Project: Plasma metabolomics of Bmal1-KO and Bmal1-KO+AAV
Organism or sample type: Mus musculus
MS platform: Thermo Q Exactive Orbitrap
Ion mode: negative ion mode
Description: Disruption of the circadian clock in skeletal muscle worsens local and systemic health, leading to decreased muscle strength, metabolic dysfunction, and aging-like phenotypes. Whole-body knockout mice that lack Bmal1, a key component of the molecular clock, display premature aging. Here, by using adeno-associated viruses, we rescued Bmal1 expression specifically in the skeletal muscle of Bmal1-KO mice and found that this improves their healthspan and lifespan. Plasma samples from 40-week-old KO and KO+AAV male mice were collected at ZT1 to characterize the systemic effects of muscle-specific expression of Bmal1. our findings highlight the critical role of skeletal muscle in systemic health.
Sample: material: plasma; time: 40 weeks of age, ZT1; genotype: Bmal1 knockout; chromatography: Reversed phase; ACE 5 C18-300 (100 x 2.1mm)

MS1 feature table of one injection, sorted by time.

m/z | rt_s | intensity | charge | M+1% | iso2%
658.235 | 698 | 1.0e5 | - | - | -
348.085 | 698 | 9.5e4 | - | - | -
400.098 | 698 | 4.7e5 | 1 | 17 | -
439.110 | 698 | 2.9e5 | 1 | 21 | -
250.144 | 698 | 2.0e5 | - | - | -
75.008 | 698 | 1.3e5 | - | - | -
324.078 | 698 | 9.6e4 | - | - | -
215.010 | 698 | 1.3e5 | - | - | -
433.091 | 698 | 1.0e5 | 1 | 29 | -
348.168 | 698 | 7.7e4 | 1 | 25 | -
376.137 | 699 | 1.3e5 | 1 | 23 | -
468.086 | 699 | 8.7e4 | - | - | -
387.285 | 699 | 1.2e5 | - | - | -
265.141 | 699 | 1.9e5 | - | - | -
141.049 | 700 | 1.1e5 | 1 | 17 | -
249.113 | 700 | 1.5e5 | 1 | 16 | -
183.102 | 700 | 8.5e4 | 1 | 15 | -
277.144 | 701 | 8.1e4 | 1 | 21 | -
211.134 | 701 | 1.3e5 | 1 | 12 | -
221.118 | 701 | 5.1e5 | 1 | 14 | 2
228.160 | 701 | 1.6e5 | 1 | 14 | -
113.989 | 701 | 1.2e5 | - | - | -
289.105 | 702 | 2.8e5 | 1 | 17 | -
357.093 | 702 | 1.1e5 | 1 | 19 | -
270.207 | 702 | 8.5e4 | 1 | 18 | -
429.155 | 703 | 9.0e4 | 1 | 32 | -
247.058 | 703 | 2.4e5 | 1 | 13 | -
349.238 | 703 | 9.8e4 | 1 | 23 | -
333.061 | 704 | 8.7e4 | 1 | 19 | -
269.137 | 704 | 1.2e5 | 1 | 13 | -
185.118 | 705 | 1.5e5 | 1 | 13 | -
267.160 | 705 | 8.7e4 | - | - | -
158.978 | 707 | 3.9e5 | - | - | -
604.325 | 707 | 1.9e5 | 1 | 32 | 8
180.103 | 707 | 8.3e4 | 1 | 10 | -
251.092 | 707 | 6.2e5 | 1 | 16 | -
207.102 | 707 | 4.6e5 | 1 | 14 | -
220.941 | 708 | 1.8e5 | 1 | 8 | 61
229.180 | 708 | 1.3e5 | 1 | 15 | -
628.325 | 708 | 8.0e4 | 1 | 36 | -
255.160 | 708 | 1.7e5 | - | - | -
272.017 | 709 | 2.7e5 | - | - | -
146.961 | 709 | 8.1e4 | - | - | -
397.220 | 709 | 7.8e4 | 1 | 22 | -
309.170 | 709 | 5.3e5 | 1 | 20 | -
187.040 | 709 | 6.3e5 | 1 | 12 | -
253.144 | 709 | 4.8e5 | 1 | 16 | -
397.069 | 709 | 2.0e5 | 1 | 25 | -
255.027 | 709 | 6.6e5 | 1 | 14 | 2
323.014 | 709 | 1.7e5 | 1 | 16 | -
265.108 | 709 | 1.2e5 | 1 | 16 | -
281.092 | 709 | 1.0e5 | 1 | 17 | -
299.053 | 709 | 9.5e4 | 1 | 17 | -
373.186 | 710 | 1.7e5 | 1 | 20 | -
580.325 | 710 | 1.2e5 | 1 | 28 | -
223.134 | 711 | 1.2e5 | 1 | 16 | -
652.344 | 711 | 9.1e4 | 1 | 33 | 11
201.149 | 711 | 4.5e5 | 1 | 12 | -
240.160 | 713 | 2.4e5 | 1 | 14 | -
672.312 | 713 | 1.4e5 | 1 | 40 | 9
180.973 | 713 | 3.5e5 | - | - | -
628.325 | 713 | 6.7e5 | 1 | 36 | 9
233.027 | 714 | 1.6e5 | 1 | 12 | 6
445.295 | 714 | 1.8e5 | 1 | 33 | 5
335.186 | 715 | 1.0e5 | 1 | 23 | -
252.160 | 715 | 2.6e5 | 1 | 14 | -
215.165 | 715 | 9.4e4 | 1 | 16 | -
193.087 | 716 | 3.9e5 | 1 | 12 | -
187.134 | 717 | 3.1e5 | 1 | 11 | -
311.186 | 717 | 2.2e5 | 1 | 20 | -
376.225 | 717 | 1.3e5 | 1 | 21 | -
241.144 | 720 | 8.5e4 | - | - | -
477.322 | 721 | 1.4e5 | 1 | 29 | 7
283.110 | 721 | 1.2e5 | - | - | -
449.327 | 721 | 1.0e5 | 1 | 27 | -
249.076 | 721 | 2.1e5 | 1 | 16 | -
215.051 | 721 | 8.9e4 | 1 | 15 | -
266.888 | 721 | 1.0e5 | - | - | -
242.943 | 722 | 1.3e5 | - | - | -
239.165 | 723 | 7.9e4 | 1 | 15 | -
102.956 | 723 | 1.7e5 | - | - | -
305.082 | 723 | 1.2e5 | 1 | 23 | -
248.960 | 724 | 3.0e5 | - | - | -
233.079 | 724 | 1.0e5 | 1 | 10 | -
165.092 | 724 | 1.1e5 | 1 | 11 | -
293.142 | 724 | 7.8e4 | - | - | -
347.077 | 725 | 2.1e5 | 1 | 19 | 3
481.353 | 725 | 2.5e5 | 1 | 30 | 5
524.278 | 725 | 2.1e5 | 1 | 32 | -
199.134 | 725 | 1.0e5 | 1 | 13 | -
401.293 | 726 | 1.3e5 | 1 | 31 | 30
411.322 | 726 | 2.5e5 | 1 | 26 | 4
384.935 | 726 | 8.2e4 | - | - | -
265.144 | 727 | 1.6e5 | 1 | 13 | -
333.132 | 727 | 7.9e4 | 1 | 19 | -
227.165 | 727 | 9.3e4 | - | - | -
279.157 | 728 | 2.2e5 | 1 | 16 | -
267.160 | 729 | 9.2e4 | 1 | 19 | -
201.149 | 729 | 3.3e5 | 1 | 12 | -
255.160 | 731 | 8.1e4 | 1 | 20 | -
281.137 | 731 | 2.6e5 | 1 | 14 | -
604.325 | 731 | 1.5e5 | 1 | 33 | 9
251.128 | 732 | 2.0e5 | 1 | 15 | -
204.946 | 732 | 2.0e5 | 1 | 8 | 60
431.170 | 732 | 1.4e5 | 1 | 28 | 5
313.165 | 733 | 8.5e4 | 1 | 16 | -
524.277 | 734 | 2.6e5 | 1 | 32 | 8
177.092 | 735 | 2.1e5 | 1 | 12 | -
199.134 | 735 | 1.7e5 | 1 | 12 | -
395.243 | 735 | 1.5e5 | 1 | 27 | -
361.163 | 735 | 3.6e5 | 1 | 21 | -
236.141 | 735 | 2.5e5 | - | - | -
236.105 | 735 | 1.3e5 | 1 | 15 | -
221.154 | 735 | 1.0e5 | 1 | 17 | -
273.207 | 735 | 1.0e5 | 1 | 18 | -
228.066 | 736 | 8.8e4 | - | - | -
385.223 | 737 | 1.5e5 | 1 | 23 | -
269.175 | 738 | 9.9e4 | 1 | 18 | -
239.165 | 739 | 1.6e5 | 1 | 15 | -
309.170 | 739 | 5.5e5 | 1 | 20 | -
237.149 | 739 | 1.3e5 | - | - | -
279.123 | 739 | 6.6e5 | 1 | 18 | -
347.111 | 739 | 1.8e5 | 1 | 18 | -
243.196 | 740 | 3.1e5 | 1 | 15 | -
207.139 | 741 | 3.5e5 | 1 | 14 | -
265.144 | 741 | 3.6e5 | 1 | 17 | -
333.132 | 741 | 2.0e5 | 1 | 18 | -
500.278 | 741 | 1.5e5 | 1 | 35 | 7
241.181 | 742 | 8.5e4 | - | - | -
313.238 | 744 | 6.3e5 | 1 | 20 | 2
524.278 | 745 | 2.7e5 | 1 | 31 | 7
215.165 | 745 | 3.9e5 | 1 | 13 | -
316.947 | 747 | 1.7e5 | - | - | -
595.288 | 748 | 8.6e4 | 1 | 31 | -
265.108 | 749 | 1.4e5 | 1 | 15 | -
500.278 | 750 | 1.6e5 | 1 | 32 | 7
619.288 | 751 | 3.6e5 | 1 | 32 | 8
309.170 | 751 | 1.0e5 | - | - | -
421.155 | 751 | 8.7e4 | 1 | 22 | 33
431.184 | 751 | 3.6e5 | 1 | 23 | 4
391.285 | 752 | 2.2e5 | 1 | 28 | -
437.290 | 752 | 8.5e4 | 1 | 34 | -
378.241 | 752 | 3.4e5 | 1 | 20 | 3
294.170 | 753 | 1.2e5 | 1 | 19 | -
313.238 | 754 | 6.1e5 | 1 | 20 | 2
229.181 | 755 | 7.7e4 | 1 | 16 | -
293.174 | 757 | 1.1e5 | 1 | 19 | -
595.288 | 758 | 1.1e5 | 1 | 31 | -
619.288 | 759 | 4.2e5 | 1 | 31 | 8
309.170 | 759 | 1.7e5 | 1 | 19 | -
564.330 | 759 | 1.1e5 | 1 | 30 | -
215.165 | 759 | 1.8e5 | 1 | 13 | -
140.986 | 759 | 8.7e4 | - | - | -
437.240 | 760 | 2.0e5 | 1 | 22 | 5
525.281 | 760 | 8.2e4 | - | - | -
785.473 | 761 | 1.2e5 | 1 | 56 | 47
227.165 | 761 | 1.1e5 | 1 | 18 | -
241.181 | 761 | 9.7e4 | - | - | -
586.314 | 762 | 1.2e5 | 1 | 34 | -
464.276 | 762 | 1.0e5 | - | - | -
488.237 | 762 | 1.7e5 | - | - | -
254.176 | 762 | 1.7e5 | 1 | 16 | -
512.299 | 763 | 3.0e5 | 1 | 27 | 5
524.277 | 763 | 2.7e5 | - | - | -
588.330 | 763 | 9.1e4 | 1 | 38 | -
500.278 | 764 | 2.4e5 | 1 | 29 | -
476.278 | 765 | 1.1e5 | 1 | 28 | -
307.116 | 765 | 1.8e5 | 1 | 16 | -
190.051 | 765 | 1.2e5 | - | - | -
195.139 | 765 | 1.1e5 | 1 | 13 | -
283.191 | 767 | 8.1e4 | 1 | 21 | -
538.314 | 768 | 8.8e4 | 1 | 30 | -
129.976 | 768 | 1.6e5 | - | - | -
215.165 | 768 | 6.6e5 | 1 | 13 | 1
283.152 | 768 | 8.4e4 | 1 | 14 | -
311.186 | 768 | 2.4e5 | 1 | 18 | -
586.314 | 769 | 5.8e5 | 1 | 34 | -
556.325 | 771 | 1.2e5 | 1 | 31 | -
562.314 | 772 | 2.5e5 | 1 | 31 | -
524.278 | 772 | 1.2e5 | 1 | 29 | -
307.152 | 772 | 2.0e5 | 1 | 19 | -
500.278 | 772 | 9.4e4 | 1 | 28 | -
131.071 | 773 | 8.2e4 | 1 | 8 | -
361.163 | 774 | 4.3e5 | 1 | 20 | -
315.253 | 775 | 2.6e5 | 1 | 20 | -
213.149 | 775 | 1.4e5 | 1 | 14 | -
313.078 | 776 | 3.9e5 | 1 | 25 | 15
538.314 | 777 | 6.6e5 | 1 | 28 | -
476.278 | 780 | 5.3e5 | 1 | 24 | 6
249.149 | 782 | 1.8e5 | 1 | 11 | -
568.265 | 782 | 1.4e5 | 1 | 30 | 8
297.153 | 782 | 6.2e5 | 1 | 18 | -
592.265 | 782 | 2.7e5 | 1 | 32 | 7
213.149 | 783 | 1.6e5 | 1 | 13 | -
229.180 | 783 | 6.6e5 | 1 | 14 | 1
297.168 | 783 | 8.9e4 | 1 | 17 | -
249.113 | 784 | 9.0e4 | 1 | 15 | -
263.165 | 784 | 4.1e5 | 1 | 18 | -
315.253 | 785 | 5.8e5 | 1 | 20 | 3
285.207 | 785 | 5.7e5 | 1 | 19 | 2
295.154 | 787 | 9.6e4 | 1 | 20 | -
632.317 | 788 | 3.1e5 | 1 | 30 | 9
207.051 | 788 | 1.2e5 | - | - | -
656.317 | 788 | 2.6e5 | 1 | 33 | 10
680.317 | 788 | 1.4e5 | 1 | 32 | 7
476.278 | 789 | 5.5e5 | 1 | 25 | 5
524.278 | 789 | 5.4e5 | 1 | 31 | 6
415.212 | 791 | 1.0e5 | 1 | 29 | -
295.227 | 791 | 8.1e4 | 1 | 22 | -
229.180 | 792 | 2.4e5 | 1 | 15 | -
526.315 | 792 | 2.8e5 | 1 | 26 | -
241.181 | 794 | 1.6e5 | 1 | 13 | -
602.301 | 794 | 8.2e4 | 1 | 34 | 36
157.012 | 795 | 5.9e5 | - | - | -
680.317 | 795 | 3.2e5 | 1 | 41 | 11
526.290 | 795 | 1.0e5 | 1 | 31 | -
724.305 | 795 | 9.0e4 | 1 | 32 | 14
656.317 | 796 | 7.0e5 | 1 | 35 | 8
528.304 | 796 | 1.9e5 | 1 | 37 | 11
578.301 | 796 | 1.8e5 | 1 | 34 | 34
179.056 | 796 | 9.5e4 | - | - | -
293.175 | 796 | 3.6e5 | 1 | 16 | -
321.173 | 796 | 1.3e5 | 1 | 20 | -
504.304 | 797 | 3.3e5 | 1 | 27 | 8
554.301 | 797 | 2.9e5 | 1 | 28 | 37
271.227 | 798 | 3.9e5 | 1 | 19 | -
700.304 | 798 | 1.1e5 | - | - | -
475.306 | 798 | 9.7e4 | 1 | 27 | -
87.008 | 798 | 1.8e5 | - | - | -
429.300 | 798 | 8.1e4 | - | - | -
224.092 | 799 | 1.9e5 | 1 | 14 | -
266.103 | 799 | 2.4e5 | 1 | 13 | -
295.227 | 799 | 1.3e5 | 1 | 22 | -
309.174 | 799 | 4.3e5 | 1 | 16 | -
277.180 | 802 | 3.7e5 | 1 | 20 | -
277.144 | 802 | 2.9e5 | 1 | 18 | -
614.344 | 802 | 9.9e4 | 1 | 32 | 9
242.943 | 802 | 7.8e4 | - | - | -
452.278 | 803 | 9.9e4 | 1 | 23 | -
129.976 | 804 | 1.4e5 | - | - | -
257.175 | 805 | 1.7e5 | 1 | 15 | -
229.181 | 805 | 1.3e5 | 1 | 13 | -
102.956 | 805 | 1.3e5 | - | - | -
353.200 | 807 | 2.9e5 | 1 | 18 | -
316.947 | 807 | 1.2e5 | - | - | -
248.960 | 808 | 2.5e5 | - | - | -
241.181 | 809 | 5.6e5 | 1 | 13 | -
614.345 | 809 | 2.5e5 | 1 | 35 | 9
590.345 | 809 | 1.1e5 | 1 | 37 | -
526.293 | 809 | 8.0e4 | 1 | 26 | -
397.226 | 811 | 1.6e5 | 1 | 21 | 6
277.192 | 811 | 1.4e5 | 1 | 17 | -
227.165 | 812 | 9.4e4 | 1 | 16 | -
299.222 | 813 | 2.0e5 | 1 | 22 | -
608.317 | 813 | 2.9e5 | 1 | 27 | 7
312.172 | 813 | 1.9e5 | - | - | -
441.252 | 813 | 8.5e4 | 1 | 22 | -
452.278 | 814 | 6.9e5 | 1 | 26 | 4
478.294 | 816 | 8.1e4 | 1 | 27 | -
590.346 | 817 | 5.7e5 | 1 | 32 | 8
243.196 | 818 | 1.5e5 | 1 | 17 | -
295.227 | 819 | 1.8e5 | 1 | 20 | -
345.131 | 820 | 1.5e5 | 1 | 20 | -
528.310 | 823 | 8.8e4 | 1 | 31 | -
614.346 | 823 | 1.3e5 | 1 | 36 | -
269.212 | 824 | 9.3e4 | - | - | -
480.304 | 824 | 4.0e5 | 1 | 28 | 6
530.301 | 824 | 3.7e5 | 1 | 25 | 32
676.305 | 824 | 1.8e5 | 1 | 31 | -
267.196 | 825 | 1.8e5 | 1 | 15 | -
478.293 | 826 | 1.6e5 | 1 | 29 | -
316.947 | 829 | 8.3e4 | - | - | -
584.356 | 831 | 9.0e4 | 1 | 29 | 9
599.319 | 832 | 1.8e5 | 1 | 28 | 8
634.333 | 835 | 4.0e5 | 1 | 33 | 8
556.317 | 835 | 9.6e4 | 1 | 34 | 32
506.319 | 835 | 7.9e4 | 1 | 28 | -
343.227 | 838 | 3.0e5 | 1 | 24 | 4
616.361 | 840 | 9.2e4 | 1 | 33 | -
526.351 | 840 | 4.0e5 | 1 | 32 | 5
165.041 | 841 | 6.8e5 | - | - | -
313.238 | 841 | 1.2e5 | 1 | 20 | -
297.243 | 842 | 1.0e5 | 1 | 20 | -
243.196 | 842 | 1.5e5 | 1 | 14 | -
387.215 | 842 | 1.2e5 | 1 | 24 | -
257.131 | 846 | 1.5e5 | 1 | 20 | 35
267.160 | 846 | 9.2e4 | 1 | 17 | -
293.179 | 846 | 3.4e5 | 1 | 16 | -
326.187 | 846 | 1.4e5 | - | - | -
241.181 | 847 | 1.1e5 | 1 | 15 | -
325.184 | 848 | 6.8e5 | - | - | -
190.051 | 848 | 7.9e4 | - | - | -
291.160 | 849 | 1.4e5 | 1 | 21 | -
552.366 | 850 | 1.6e5 | 1 | 33 | -
554.344 | 850 | 1.1e5 | - | - | -
592.361 | 851 | 2.0e5 | 1 | 35 | 8
918.547 | 854 | 1.3e5 | - | - | -
257.212 | 854 | 1.4e5 | 1 | 18 | -
299.259 | 855 | 9.2e4 | 1 | 21 | -
554.346 | 857 | 5.0e5 | 1 | 30 | 6
417.228 | 858 | 1.2e5 | 1 | 30 | -
291.160 | 859 | 1.3e5 | 1 | 21 | -
853.572 | 864 | 9.0e4 | - | - | -
337.205 | 864 | 1.3e5 | - | - | -
235.170 | 865 | 2.2e5 | 1 | 15 | -
480.309 | 865 | 9.9e4 | 1 | 26 | -
269.212 | 866 | 1.1e5 | 1 | 17 | -
876.575 | 867 | 2.3e5 | 1 | 55 | -
805.578 | 868 | 1.4e5 | - | - | -
898.566 | 877 | 1.7e5 | - | - | -
636.348 | 880 | 8.1e4 | 1 | 33 | 9
295.227 | 881 | 1.0e5 | 1 | 21 | -
339.199 | 883 | 3.8e5 | 1 | 21 | 5
277.144 | 884 | 8.3e4 | 1 | 16 | -
899.568 | 886 | 9.9e4 | - | - | -
883.534 | 887 | 1.1e5 | - | - | -
855.593 | 887 | 9.0e4 | - | - | -
885.549 | 887 | 4.3e5 | 1 | 51 | 16
205.159 | 887 | 3.2e5 | 1 | 15 | -
804.574 | 887 | 3.1e5 | - | - | -
627.498 | 887 | 1.1e5 | 1 | 51 | 11
171.102 | 887 | 9.9e4 | 1 | 10 | -
143.071 | 887 | 8.7e4 | - | - | -
251.165 | 887 | 8.6e4 | 1 | 20 | -
297.243 | 887 | 8.6e4 | - | - | -
800.544 | 888 | 4.8e5 | 1 | 48 | -
802.559 | 888 | 4.0e5 | 1 | 44 | -
673.504 | 888 | 1.8e5 | 1 | 53 | 11
857.517 | 888 | 1.7e5 | 1 | 55 | -
157.087 | 888 | 1.2e5 | 1 | 11 | -
466.330 | 891 | 9.5e4 | 1 | 31 | 14
508.334 | 892 | 1.6e5 | 1 | 26 | 8
558.333 | 892 | 1.7e5 | 1 | 32 | 35
636.348 | 893 | 6.0e5 | 1 | 34 | 8
704.335 | 893 | 8.3e4 | 1 | 37 | -
239.059 | 896 | 4.4e5 | - | - | -
165.040 | 896 | 1.2e5 | - | - | -
594.377 | 898 | 1.9e5 | 1 | 33 | 8
132.868 | 899 | 2.0e5 | - | - | -
134.865 | 899 | 1.7e5 | - | - | -
102.948 | 904 | 1.2e5 | - | - | -
325.217 | 904 | 8.1e4 | 1 | 28 | -
249.149 | 905 | 4.6e5 | 1 | 17 | -
263.165 | 905 | 1.9e5 | 1 | 17 | -
136.910 | 909 | 8.7e4 | - | - | -
180.899 | 910 | 1.0e5 | - | - | -
271.227 | 913 | 9.2e4 | 1 | 18 | -
746.510 | 918 | 1.7e5 | 1 | 30 | -
250.144 | 921 | 6.5e5 | 1 | 15 | 2
301.217 | 926 | 9.3e4 | 1 | 25 | -
582.377 | 930 | 1.6e5 | 1 | 36 | 7
746.510 | 930 | 8.7e4 | - | - | -
220.147 | 934 | 1.2e5 | 1 | 17 | -
413.306 | 934 | 9.3e4 | 1 | 30 | -
745.551 | 934 | 1.6e5 | - | - | -
849.547 | 938 | 9.3e4 | - | - | -
848.544 | 939 | 1.7e5 | - | - | -
824.544 | 940 | 3.7e5 | 1 | 54 | -
747.566 | 943 | 5.0e5 | 1 | 44 | 14
239.060 | 946 | 3.2e5 | - | - | -
313.078 | 946 | 1.3e5 | 1 | 28 | 16
744.562 | 948 | 7.8e4 | - | - | -
395.220 | 950 | 2.7e5 | 1 | 27 | 6
833.518 | 956 | 1.2e5 | - | - | -
859.533 | 959 | 8.4e4 | - | - | -
832.601 | 959 | 2.3e5 | - | - | -
371.220 | 965 | 3.1e5 | 1 | 24 | 4
856.605 | 967 | 1.1e5 | - | - | -
748.573 | 967 | 9.0e4 | - | - | -
486.398 | 972 | 1.7e5 | - | - | -
329.248 | 973 | 1.3e5 | 1 | 24 | -
596.393 | 976 | 1.5e5 | 1 | 34 | 10
749.525 | 976 | 8.1e4 | 1 | 31 | -
748.518 | 978 | 1.6e5 | - | - | -
347.220 | 980 | 6.9e5 | 1 | 21 | 3
325.238 | 980 | 1.5e5 | 1 | 23 | -
415.207 | 980 | 1.0e5 | 1 | 24 | -
309.279 | 985 | 3.0e5 | - | - | -
352.255 | 987 | 9.4e4 | - | - | -
329.269 | 988 | 1.1e5 | 1 | 22 | -
351.251 | 988 | 4.5e5 | - | - | -
874.560 | 993 | 4.3e5 | 1 | 51 | -
329.248 | 994 | 1.7e5 | 1 | 27 | -
861.548 | 998 | 1.3e5 | 1 | 49 | -
833.606 | 999 | 8.3e4 | - | - | -
305.248 | 1000 | 8.3e4 | 1 | 23 | -
854.589 | 1005 | 2.0e5 | - | - | -
313.078 | 1006 | 2.1e5 | 1 | 28 | 17
239.060 | 1006 | 9.6e4 | - | - | -
165.041 | 1006 | 1.5e5 | - | - | -
157.012 | 1011 | 4.6e5 | - | - | -
187.097 | 1011 | 8.5e4 | - | - | -
829.575 | 1012 | 1.6e5 | - | - | -
895.550 | 1015 | 1.3e5 | - | - | -
159.102 | 1015 | 1.3e5 | - | - | -
117.019 | 1016 | 2.1e5 | - | - | -
331.264 | 1016 | 9.3e4 | 1 | 24 | -
171.027 | 1017 | 8.8e4 | - | - | -
142.996 | 1017 | 9.4e4 | - | - | -
816.529 | 1017 | 7.8e4 | - | - | -
